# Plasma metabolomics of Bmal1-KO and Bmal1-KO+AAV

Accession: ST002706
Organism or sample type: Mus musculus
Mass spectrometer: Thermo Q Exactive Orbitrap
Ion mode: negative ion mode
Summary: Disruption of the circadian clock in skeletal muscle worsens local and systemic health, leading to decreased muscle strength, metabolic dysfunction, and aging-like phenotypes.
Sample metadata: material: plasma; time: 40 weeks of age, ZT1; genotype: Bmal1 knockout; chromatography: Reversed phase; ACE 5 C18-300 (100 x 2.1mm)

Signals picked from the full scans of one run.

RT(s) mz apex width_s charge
494 162.839 3.0e6 2 1
494 197.808 1.9e6 2 -
494 195.811 1.5e6 2 -
494 279.989 5.4e6 5 -
495 425.011 3.5e6 3 -
495 79.956 3.0e6 3 -
495 212.002 3.1e8 3 1
495 446.993 6.0e6 3 1
495 291.959 2.4e6 2 1
495 470.069 3.7e6 3 -
496 551.097 3.6e6 2 1
496 338.088 1.5e7 2 1
496 218.101 1.8e6 2 1
496 215.082 2.8e6 2 1
497 360.070 1.2e6 2 1
497 258.991 1.6e7 2 1
499 273.007 7.7e6 3 1
500 242.013 1.0e7 3 1
500 201.113 8.9e6 2 1
501 178.051 2.3e6 2 -
502 165.019 1.6e7 2 1
502 121.029 1.9e6 2 1
502 233.006 1.2e6 2 1
505 172.098 1.6e7 2 1
505 240.085 1.4e6 2 1
507 245.012 1.6e6 2 1
507 192.066 3.9e7 3 1
507 260.053 3.7e6 3 1
508 204.070 3.2e6 3 1
508 181.054 1.4e6 3 1
509 182.082 1.1e6 3 1
510 184.098 2.7e6 2 1
510 216.030 1.5e6 3 1
511 495.119 1.7e6 3 1
511 293.016 1.4e6 3 1
511 202.108 1.2e6 3 1
512 289.038 1.9e6 3 1
512 163.040 1.4e6 9 1
513 171.066 1.8e6 3 1
514 203.002 2.5e6 4 1
514 172.098 2.2e6 3 1
514 204.070 1.0e6 3 1
517 202.108 1.8e6 3 1
518 190.051 5.0e6 2 1
520 169.051 1.1e6 2 1
521 165.055 1.2e6 3 1
521 254.994 2.1e6 4 1
521 172.098 1.1e7 3 1
521 300.070 2.2e6 3 -
522 232.082 6.2e7 3 1
522 158.009 1.2e7 3 1
522 397.003 2.6e6 3 1
522 442.078 1.4e6 2 1
522 187.007 1.6e8 3 1
522 107.050 2.2e6 5 1
522 181.054 1.1e6 3 1
523 283.082 3.3e7 2 1
523 351.069 1.9e6 2 1
524 173.082 5.1e6 3 1
524 151.040 4.2e6 2 1
525 121.029 2.1e6 3 1
525 336.072 1.4e6 3 1
526 249.088 1.2e6 3 1
529 209.045 1.4e7 2 1
529 277.032 1.8e6 2 1
533 153.019 1.3e7 5 1
533 329.027 1.4e6 3 1
534 217.108 1.2e6 2 1
535 165.055 8.8e6 3 1
535 233.043 1.0e6 3 1
537 206.082 7.0e6 3 1
542 231.077 3.4e6 3 1
544 222.023 1.5e6 3 1
544 236.092 1.8e6 3 1
545 253.017 6.9e6 3 1
547 163.040 2.5e6 3 1
551 197.082 1.8e6 3 1
553 206.082 1.1e7 3 1
553 274.069 1.1e6 3 1
556 202.051 1.1e6 7 1
556 215.002 9.9e5 5 1
561 164.035 2.4e6 3 1
561 268.155 5.4e6 2 1
562 245.093 4.9e6 3 1
562 297.097 3.4e7 2 1
562 365.085 2.6e6 3 1
562 217.017 2.1e6 3 1
563 199.007 1.4e7 3 1
564 187.097 1.4e7 2 1
564 209.079 1.3e6 3 1
564 204.066 2.4e7 3 1
564 272.054 2.2e6 3 1
567 333.007 2.4e6 3 1
567 514.284 1.5e6 3 1
570 269.010 3.7e6 3 1
570 121.065 1.5e6 3 1
570 201.022 1.4e8 3 1
570 425.034 2.2e6 2 1
571 417.118 6.5e6 2 1
573 204.066 2.3e7 3 1
